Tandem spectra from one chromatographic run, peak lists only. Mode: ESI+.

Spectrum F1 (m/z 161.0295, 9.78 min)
96.938 (22), 113.019 (15), 114.948 (14), 115.014 (100), 119.019 (7), 127.035 (43), 129.030 (92), 132.958 (24), 133.025 (19), 146.973 (18), 146.993 (12), 147.018 (10), 147.041 (10), 159.013 (23)

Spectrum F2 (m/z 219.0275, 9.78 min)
84.960 (6), 156.990 (4), 175.001 (18), 178.056 (5), 187.001 (15), 190.994 (18), 191.059 (5), 203.143 (4), 205.012 (100)

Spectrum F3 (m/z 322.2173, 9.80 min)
84.960 (9), 136.106 (14), 137.112 (31), 148.106 (9), 150.085 (39), 151.091 (39), 192.096 (86), 193.102 (100), 218.868 (41), 248.900 (10), 275.206 (9), 294.922 (14), 308.927 (13), 322.219 (15)

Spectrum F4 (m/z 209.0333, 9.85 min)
84.960 (100), 98.987 (6), 102.970 (15), 120.980 (4), 144.990 (11), 162.999 (32), 177.009 (5), 181.005 (4)

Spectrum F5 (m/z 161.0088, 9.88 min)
96.938 (21), 113.019 (15), 114.948 (15), 115.015 (100), 119.018 (7), 127.035 (41), 129.030 (90), 132.958 (20), 133.025 (19), 146.973 (17), 146.993 (11), 147.018 (9), 147.045 (11), 159.013 (22)

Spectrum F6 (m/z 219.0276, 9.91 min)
84.960 (5), 175.001 (17), 187.000 (15), 190.994 (15), 191.060 (5), 205.012 (100)

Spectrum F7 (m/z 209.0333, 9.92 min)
84.960 (100), 98.986 (7), 102.970 (14), 144.990 (11), 162.999 (31), 177.008 (5)

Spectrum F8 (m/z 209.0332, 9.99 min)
84.960 (100), 98.986 (6), 102.970 (15), 144.990 (11), 162.999 (29), 177.010 (5)

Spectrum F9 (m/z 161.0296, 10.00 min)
96.938 (21), 113.019 (14), 114.948 (15), 115.015 (100), 119.018 (7), 127.035 (41), 129.030 (94), 132.959 (23), 133.025 (22), 146.973 (17), 146.993 (11), 147.017 (9), 147.041 (10), 159.013 (20)

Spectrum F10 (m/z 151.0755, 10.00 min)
56.942 (7), 72.937 (15), 74.953 (6), 84.960 (8), 86.953 (29), 88.968 (33), 90.948 (13), 101.008 (9), 102.948 (18), 104.963 (100), 118.979 (22), 119.019 (25), 122.974 (16), 136.989 (17)

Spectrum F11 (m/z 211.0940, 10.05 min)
80.948 (16), 84.959 (23), 86.955 (9), 123.041 (14), 123.080 (10), 132.903 (10), 132.958 (14), 150.969 (17), 151.112 (10), 153.055 (31), 179.105 (9), 181.049 (22), 196.999 (14), 211.091 (100)

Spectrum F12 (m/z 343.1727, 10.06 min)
219.855 (3), 241.886 (4), 257.880 (5), 259.897 (5), 269.879 (3), 275.895 (3), 285.877 (8), 297.872 (13), 301.903 (3), 311.893 (4), 315.885 (37), 315.963 (3), 329.904 (10), 343.173 (100)

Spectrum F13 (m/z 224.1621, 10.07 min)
84.959 (22), 90.948 (25), 105.935 (25), 132.903 (23), 145.966 (86), 149.960 (40), 163.977 (98), 167.972 (18), 177.964 (100), 177.994 (41), 181.989 (24), 191.982 (22), 195.978 (26), 210.951 (32)

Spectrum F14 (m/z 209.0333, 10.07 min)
84.960 (100), 98.986 (6), 102.970 (14), 144.990 (12), 162.998 (28), 177.009 (5)

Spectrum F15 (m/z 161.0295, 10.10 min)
96.938 (21), 113.019 (15), 114.948 (16), 115.015 (100), 119.019 (7), 127.034 (47), 129.030 (97), 132.958 (23), 133.025 (23), 146.973 (19), 146.993 (10), 147.017 (11), 147.041 (12), 159.013 (21)

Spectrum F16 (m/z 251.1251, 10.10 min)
98.984 (17), 141.000 (5), 188.969 (26), 192.964 (7), 204.964 (5), 205.010 (14), 206.979 (62), 207.979 (6), 218.980 (21), 219.051 (14), 220.993 (5), 236.991 (48), 237.990 (6), 251.123 (100)

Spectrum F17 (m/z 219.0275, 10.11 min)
53.039 (5), 84.960 (5), 95.049 (4), 141.000 (16), 156.990 (4), 172.986 (4), 175.001 (16), 187.000 (14), 190.994 (17), 205.011 (100)

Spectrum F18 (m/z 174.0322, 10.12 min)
98.959 (22), 114.964 (9), 116.966 (6), 117.966 (7), 130.982 (5), 131.982 (10), 132.081 (11), 145.998 (7), 157.998 (6), 159.015 (11), 160.014 (100), 160.963 (6), 161.010 (36), 174.032 (7)

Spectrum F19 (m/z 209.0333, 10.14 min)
84.960 (100), 98.986 (5), 102.970 (15), 144.990 (9), 162.998 (28), 177.010 (5)

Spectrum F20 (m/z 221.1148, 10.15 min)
84.959 (21), 90.977 (66), 105.033 (5), 106.086 (23), 144.082 (5), 169.075 (4), 170.083 (15), 174.995 (4), 175.030 (8), 180.035 (8), 192.985 (6), 203.064 (63), 207.011 (8), 221.115 (100)

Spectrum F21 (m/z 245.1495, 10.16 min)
84.960 (4), 157.098 (10), 183.912 (56), 185.927 (6), 198.987 (8), 199.943 (17), 201.922 (29), 203.938 (14), 213.959 (17), 217.954 (34), 219.932 (9), 231.051 (6), 231.969 (18), 245.150 (100)

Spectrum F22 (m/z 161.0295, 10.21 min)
96.937 (21), 113.019 (15), 114.948 (15), 115.014 (100), 119.015 (8), 127.034 (43), 129.030 (98), 132.958 (22), 133.025 (19), 146.973 (17), 146.993 (9), 147.017 (11), 147.041 (11), 159.013 (21)

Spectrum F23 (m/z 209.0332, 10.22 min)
84.960 (100), 98.986 (6), 102.970 (15), 144.990 (9), 162.999 (28), 177.012 (5)

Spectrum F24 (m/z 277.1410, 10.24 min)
84.960 (2), 123.041 (6), 165.049 (2), 189.048 (1), 203.064 (17), 203.104 (2), 204.064 (2), 231.048 (1), 231.094 (2), 235.035 (18), 245.073 (3), 262.927 (2), 263.069 (2), 277.140 (100)

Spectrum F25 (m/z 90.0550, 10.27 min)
72.081 (100), 90.055 (29)

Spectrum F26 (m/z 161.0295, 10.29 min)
96.938 (19), 113.019 (16), 114.948 (14), 115.015 (100), 119.019 (7), 127.035 (44), 129.030 (96), 132.958 (22), 133.025 (21), 146.970 (18), 146.993 (10), 147.016 (10), 147.041 (11), 159.013 (20)

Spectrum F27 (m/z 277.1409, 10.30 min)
84.960 (3), 123.042 (4), 165.049 (8), 189.049 (4), 202.054 (4), 203.064 (52), 204.068 (4), 231.053 (3), 235.035 (51), 236.041 (3), 245.073 (7), 262.928 (3), 263.067 (5), 277.140 (100)

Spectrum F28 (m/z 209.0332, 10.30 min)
84.960 (100), 98.987 (4), 102.970 (14), 144.990 (9), 162.998 (25), 177.007 (5)

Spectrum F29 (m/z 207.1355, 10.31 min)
84.959 (43), 98.959 (54), 142.950 (35), 146.967 (27), 146.994 (10), 160.961 (50), 161.961 (8), 164.978 (18), 165.008 (15), 178.957 (42), 179.959 (9), 190.034 (8), 192.969 (34), 207.137 (100)

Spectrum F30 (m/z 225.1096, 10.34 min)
54.957 (7), 84.960 (34), 132.903 (30), 132.958 (10), 137.097 (7), 146.967 (10), 150.968 (8), 160.954 (7), 164.978 (9), 166.932 (8), 178.965 (18), 193.123 (22), 210.951 (39), 225.107 (100)

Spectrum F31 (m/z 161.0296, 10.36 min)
96.938 (20), 113.019 (13), 114.948 (13), 115.014 (100), 119.019 (6), 127.034 (45), 129.030 (92), 132.958 (20), 133.025 (18), 146.971 (17), 146.993 (8), 147.018 (9), 147.041 (12), 159.013 (17)

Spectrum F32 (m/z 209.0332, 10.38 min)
84.960 (100), 98.986 (6), 102.970 (14), 144.990 (11), 162.999 (29), 177.009 (5)

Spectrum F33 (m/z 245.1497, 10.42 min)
157.097 (11), 183.912 (53), 185.926 (6), 186.937 (5), 198.986 (8), 199.943 (17), 201.922 (28), 203.939 (11), 213.959 (19), 217.954 (37), 219.934 (8), 231.050 (7), 231.969 (20), 245.150 (100)

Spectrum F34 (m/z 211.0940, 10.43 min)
80.948 (13), 84.959 (16), 86.955 (12), 123.042 (12), 132.902 (16), 150.969 (16), 151.113 (10), 153.054 (30), 179.105 (19), 180.137 (15), 181.049 (26), 193.124 (10), 196.996 (17), 211.092 (100)

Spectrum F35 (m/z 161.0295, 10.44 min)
96.938 (21), 113.019 (14), 114.948 (15), 115.014 (100), 119.018 (7), 127.034 (43), 129.030 (96), 132.958 (23), 133.025 (21), 146.970 (18), 146.993 (7), 147.017 (12), 147.041 (10), 159.013 (16)

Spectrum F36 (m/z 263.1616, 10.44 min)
84.960 (27), 102.970 (3), 174.899 (6), 192.911 (7), 203.096 (4), 216.951 (14), 219.001 (2), 220.905 (3), 231.092 (13), 234.961 (12), 248.904 (6), 248.960 (5), 249.102 (20), 263.165 (100)

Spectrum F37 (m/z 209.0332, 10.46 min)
84.960 (100), 98.987 (5), 102.970 (14), 144.990 (10), 162.998 (28), 177.009 (5)

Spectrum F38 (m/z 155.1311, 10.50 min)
60.081 (6), 95.008 (6), 99.003 (11), 106.943 (10), 108.959 (10), 113.019 (100), 123.003 (9), 127.034 (11), 141.013 (56)

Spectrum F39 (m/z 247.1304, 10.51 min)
84.960 (11), 158.928 (12), 176.937 (6), 182.903 (8), 184.912 (7), 186.926 (5), 189.017 (5), 200.950 (6), 204.932 (8), 218.951 (6), 219.026 (8), 232.927 (26), 233.043 (7), 247.131 (100)

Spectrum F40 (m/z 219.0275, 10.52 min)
84.960 (7), 140.999 (11), 156.991 (5), 175.001 (18), 187.000 (15), 190.994 (18), 203.143 (4), 205.012 (100)

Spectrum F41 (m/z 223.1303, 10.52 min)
84.960 (26), 90.948 (11), 105.935 (10), 145.967 (31), 149.024 (10), 149.962 (11), 159.983 (10), 163.029 (22), 163.977 (36), 177.964 (37), 177.995 (15), 191.024 (21), 191.104 (21), 223.133 (100)

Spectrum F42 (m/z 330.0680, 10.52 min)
84.960 (89), 98.984 (26), 102.970 (10), 270.049 (8), 288.056 (29), 297.882 (4), 298.041 (27), 306.068 (7), 315.890 (11), 316.052 (100), 316.131 (6), 330.068 (9)

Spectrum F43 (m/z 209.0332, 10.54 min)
84.960 (100), 98.986 (5), 102.970 (16), 144.990 (11), 162.999 (29), 177.009 (5)

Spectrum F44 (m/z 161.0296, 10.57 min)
96.938 (20), 113.019 (15), 114.948 (14), 115.015 (100), 119.018 (6), 127.035 (42), 129.030 (95), 132.959 (22), 133.025 (20), 146.973 (19), 146.993 (7), 147.017 (10), 147.040 (11), 159.013 (16)

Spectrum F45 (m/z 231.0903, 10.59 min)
84.960 (8), 184.969 (5), 185.007 (5), 185.047 (19), 187.022 (6), 198.984 (13), 199.023 (9), 203.017 (14), 203.058 (100), 217.032 (26), 217.076 (10), 221.069 (31)

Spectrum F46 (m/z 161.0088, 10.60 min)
96.938 (19), 113.019 (15), 114.948 (13), 115.014 (100), 119.015 (6), 127.034 (41), 129.030 (96), 132.958 (21), 133.025 (20), 146.971 (19), 146.993 (6), 147.017 (9), 147.041 (11), 159.013 (16)

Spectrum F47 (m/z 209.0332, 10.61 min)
84.960 (100), 98.987 (7), 102.970 (16), 144.990 (10), 162.999 (29), 177.009 (5)

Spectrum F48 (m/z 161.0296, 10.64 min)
96.937 (18), 113.019 (15), 114.948 (15), 115.015 (100), 119.019 (6), 127.035 (43), 129.030 (95), 132.958 (20), 133.025 (19), 146.971 (16), 146.993 (6), 147.017 (9), 147.041 (12), 159.013 (14)

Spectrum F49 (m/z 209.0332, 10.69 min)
84.960 (100), 98.986 (6), 102.970 (15), 144.990 (11), 162.998 (28), 177.009 (5), 181.006 (4)

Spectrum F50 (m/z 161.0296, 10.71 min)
96.937 (18), 113.019 (15), 114.948 (15), 115.014 (100), 119.019 (6), 127.034 (46), 129.030 (94), 132.958 (21), 133.025 (21), 146.971 (16), 146.994 (6), 147.017 (10), 147.042 (12), 159.013 (14)

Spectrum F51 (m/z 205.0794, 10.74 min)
84.960 (19), 96.963 (38), 127.956 (18), 140.952 (21), 145.966 (51), 158.963 (41), 159.945 (13), 163.977 (47), 164.040 (50), 172.984 (17), 177.956 (95), 190.996 (100), 191.971 (80), 205.079 (91)

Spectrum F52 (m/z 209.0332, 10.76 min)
84.960 (100), 98.986 (5), 102.970 (15), 144.990 (9), 162.998 (28), 177.008 (6)

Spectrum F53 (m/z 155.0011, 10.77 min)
60.081 (8), 95.008 (6), 99.003 (10), 106.944 (9), 108.959 (10), 113.019 (100), 123.003 (9), 127.035 (10), 141.014 (56)

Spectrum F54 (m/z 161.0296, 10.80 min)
96.938 (19), 113.019 (15), 114.948 (13), 115.014 (100), 119.019 (6), 127.034 (46), 129.030 (100), 132.958 (20), 133.025 (20), 146.971 (16), 146.993 (6), 147.017 (11), 147.041 (11), 159.013 (14)

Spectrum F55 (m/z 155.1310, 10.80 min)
60.081 (8), 95.008 (6), 99.003 (10), 106.943 (10), 108.959 (10), 113.019 (100), 123.003 (9), 127.034 (9), 141.013 (54)

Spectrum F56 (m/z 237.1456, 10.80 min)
84.959 (17), 90.977 (17), 163.002 (10), 174.954 (12), 179.106 (34), 190.952 (16), 190.997 (34), 192.964 (45), 204.969 (21), 205.012 (20), 206.981 (13), 208.960 (26), 222.974 (73), 237.148 (100)

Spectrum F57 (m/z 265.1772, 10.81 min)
84.960 (37), 158.927 (22), 190.984 (21), 202.985 (39), 204.174 (25), 207.135 (89), 214.918 (16), 218.946 (16), 220.995 (100), 232.928 (66), 232.996 (27), 237.906 (29), 250.938 (26), 251.005 (49)

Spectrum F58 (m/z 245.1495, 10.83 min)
84.960 (5), 157.097 (11), 183.912 (51), 185.928 (7), 198.989 (7), 199.944 (15), 201.923 (28), 203.938 (12), 213.959 (14), 217.954 (30), 219.933 (7), 231.050 (7), 231.970 (18), 245.153 (100)

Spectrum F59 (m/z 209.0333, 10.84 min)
84.960 (100), 98.986 (5), 102.970 (10), 135.080 (15), 144.990 (13), 162.997 (23)

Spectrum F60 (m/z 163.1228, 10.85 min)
56.942 (17), 68.982 (17), 72.937 (20), 74.953 (28), 86.953 (16), 86.992 (10), 88.968 (73), 90.948 (16), 101.008 (46), 104.963 (100), 118.943 (18), 119.019 (76), 132.958 (44), 150.969 (21)

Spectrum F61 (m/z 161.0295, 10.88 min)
96.938 (17), 113.019 (15), 114.948 (11), 115.015 (100), 119.016 (7), 119.086 (5), 127.035 (43), 129.030 (91), 132.959 (19), 133.025 (20), 146.971 (15), 147.016 (10), 147.041 (13), 159.013 (13)

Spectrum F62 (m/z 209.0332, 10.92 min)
84.960 (100), 98.987 (6), 102.970 (12), 144.990 (11), 162.998 (24)

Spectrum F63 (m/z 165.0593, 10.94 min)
84.960 (100), 102.970 (16), 104.948 (9), 106.964 (9), 116.986 (7), 120.020 (10), 120.981 (5), 121.016 (5), 134.996 (8)

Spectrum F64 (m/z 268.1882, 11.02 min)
84.960 (7), 90.977 (9), 222.899 (8), 236.162 (100), 240.909 (16), 245.970 (4), 254.105 (4), 268.187 (66)

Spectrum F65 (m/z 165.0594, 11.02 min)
84.960 (100), 102.970 (15), 104.948 (10), 106.964 (10), 116.986 (7), 120.020 (11), 120.981 (5), 121.016 (5), 134.996 (8)

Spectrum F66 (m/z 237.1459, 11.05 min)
84.960 (11), 90.977 (7), 174.956 (6), 179.109 (5), 190.952 (7), 190.998 (19), 192.073 (6), 192.964 (21), 204.966 (12), 205.013 (10), 206.983 (8), 208.960 (15), 222.975 (38), 237.149 (100)

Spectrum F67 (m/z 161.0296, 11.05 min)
96.938 (18), 113.019 (15), 114.949 (13), 115.015 (100), 119.016 (8), 127.035 (46), 129.030 (94), 132.958 (18), 133.025 (20), 146.971 (15), 146.994 (4), 147.017 (10), 147.041 (12), 159.014 (11)

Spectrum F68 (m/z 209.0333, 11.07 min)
84.960 (100), 98.986 (5), 102.970 (15), 144.990 (8), 162.998 (25), 177.007 (5)

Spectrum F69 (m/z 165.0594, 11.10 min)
84.960 (100), 102.970 (15), 104.948 (10), 106.964 (10), 116.986 (7), 120.020 (11), 120.981 (5), 121.016 (5), 134.996 (8)

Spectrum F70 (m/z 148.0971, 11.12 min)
84.960 (100), 102.970 (16), 120.981 (4)

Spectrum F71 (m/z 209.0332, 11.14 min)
84.960 (100), 98.986 (5), 102.970 (15), 144.990 (10), 162.997 (28), 177.011 (5)

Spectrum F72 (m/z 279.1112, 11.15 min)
84.960 (27), 149.023 (12), 158.928 (25), 176.938 (12), 186.923 (13), 187.064 (18), 204.933 (18), 205.074 (89), 214.917 (17), 223.085 (33), 232.927 (100), 233.069 (28), 250.938 (48), 251.078 (19)

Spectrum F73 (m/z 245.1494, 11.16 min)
157.097 (11), 183.912 (41), 185.927 (5), 198.988 (7), 199.063 (5), 199.944 (12), 201.922 (21), 203.939 (8), 213.959 (13), 217.954 (27), 219.932 (5), 231.049 (6), 231.969 (16), 245.150 (100)

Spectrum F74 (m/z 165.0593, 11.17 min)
84.960 (100), 102.970 (14), 104.948 (10), 106.964 (10), 116.986 (7), 120.020 (11), 120.981 (5), 121.016 (5), 134.996 (8)

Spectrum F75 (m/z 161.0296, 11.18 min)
96.938 (19), 113.019 (15), 114.948 (13), 115.015 (100), 119.016 (8), 127.035 (44), 129.030 (99), 132.959 (19), 133.025 (20), 146.971 (16), 147.017 (9), 147.041 (11), 159.013 (11)

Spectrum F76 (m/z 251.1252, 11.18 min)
60.081 (21), 84.960 (9), 98.984 (34), 188.969 (39), 191.060 (8), 192.964 (15), 205.011 (33), 205.075 (25), 206.979 (100), 218.981 (32), 219.051 (14), 220.996 (10), 223.086 (16), 236.991 (66)

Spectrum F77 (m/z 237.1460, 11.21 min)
84.960 (9), 90.977 (8), 174.955 (6), 181.043 (9), 190.953 (7), 190.998 (15), 192.964 (22), 204.966 (7), 205.015 (10), 206.981 (7), 208.960 (12), 222.974 (32), 223.018 (4), 237.149 (100)

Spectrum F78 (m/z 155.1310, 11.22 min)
60.081 (10), 95.008 (6), 99.003 (10), 106.943 (11), 108.959 (11), 113.019 (100), 123.003 (9), 127.034 (12), 141.013 (54)

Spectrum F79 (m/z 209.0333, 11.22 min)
84.960 (100), 98.986 (5), 102.970 (16), 144.990 (9), 162.998 (27), 177.009 (5)

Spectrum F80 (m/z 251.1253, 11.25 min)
98.984 (9), 149.059 (19), 188.969 (9), 192.964 (4), 205.010 (6), 205.122 (17), 206.980 (25), 207.979 (2), 218.981 (8), 219.049 (3), 220.995 (2), 233.116 (23), 236.991 (17), 251.122 (100)

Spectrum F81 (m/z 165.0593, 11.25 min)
84.960 (100), 102.970 (16), 104.948 (11), 106.964 (10), 116.986 (7), 120.020 (11), 120.981 (5), 121.016 (5), 134.996 (7)

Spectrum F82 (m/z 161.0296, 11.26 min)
96.937 (20), 113.019 (15), 114.949 (12), 115.014 (100), 119.016 (8), 127.034 (46), 129.030 (98), 132.958 (19), 133.025 (21), 146.972 (17), 147.016 (10), 147.041 (12), 159.013 (12)

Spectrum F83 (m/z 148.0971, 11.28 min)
84.960 (100), 102.970 (16), 120.981 (4)

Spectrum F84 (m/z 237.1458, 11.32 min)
84.960 (38), 90.976 (35), 163.001 (17), 174.954 (18), 179.106 (19), 190.951 (24), 190.996 (60), 192.964 (65), 204.964 (34), 205.011 (38), 206.980 (24), 208.962 (40), 222.974 (100), 223.975 (14)

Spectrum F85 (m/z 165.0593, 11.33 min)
84.960 (100), 102.970 (15), 104.948 (11), 106.964 (11), 116.986 (7), 120.020 (12), 120.981 (5), 121.016 (6), 134.996 (8)

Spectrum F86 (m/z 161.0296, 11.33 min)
96.938 (18), 113.019 (16), 114.948 (12), 115.014 (100), 119.016 (7), 127.035 (45), 129.030 (98), 132.958 (21), 133.025 (21), 146.972 (16), 147.017 (8), 147.041 (13), 159.013 (10)

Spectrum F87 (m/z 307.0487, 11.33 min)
84.960 (77), 90.976 (15), 158.927 (16), 165.048 (37), 186.921 (16), 207.028 (21), 214.915 (17), 225.043 (77), 232.928 (100), 243.053 (20), 250.939 (38), 251.020 (41), 269.033 (68), 307.047 (65)

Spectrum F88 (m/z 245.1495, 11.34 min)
157.097 (12), 183.911 (49), 199.944 (18), 201.927 (7), 213.960 (15), 217.954 (25), 231.970 (9), 245.149 (100)

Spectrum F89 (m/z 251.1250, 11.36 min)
84.959 (8), 98.984 (42), 149.060 (54), 188.970 (38), 192.962 (13), 204.929 (9), 205.011 (35), 205.122 (52), 206.980 (100), 218.982 (35), 219.046 (17), 220.990 (11), 233.117 (58), 236.991 (70)

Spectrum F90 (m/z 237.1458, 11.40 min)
84.960 (7), 90.977 (9), 174.955 (5), 179.107 (5), 190.953 (6), 190.997 (12), 192.965 (14), 204.966 (6), 205.012 (8), 206.981 (5), 208.961 (10), 222.975 (21), 223.976 (4), 237.148 (100)

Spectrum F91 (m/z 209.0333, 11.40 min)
84.960 (100), 98.986 (5), 102.970 (15), 144.990 (9), 162.998 (28), 177.009 (5), 181.006 (4)

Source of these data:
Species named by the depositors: Mus musculus
MS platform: Q Exactive HF
Study: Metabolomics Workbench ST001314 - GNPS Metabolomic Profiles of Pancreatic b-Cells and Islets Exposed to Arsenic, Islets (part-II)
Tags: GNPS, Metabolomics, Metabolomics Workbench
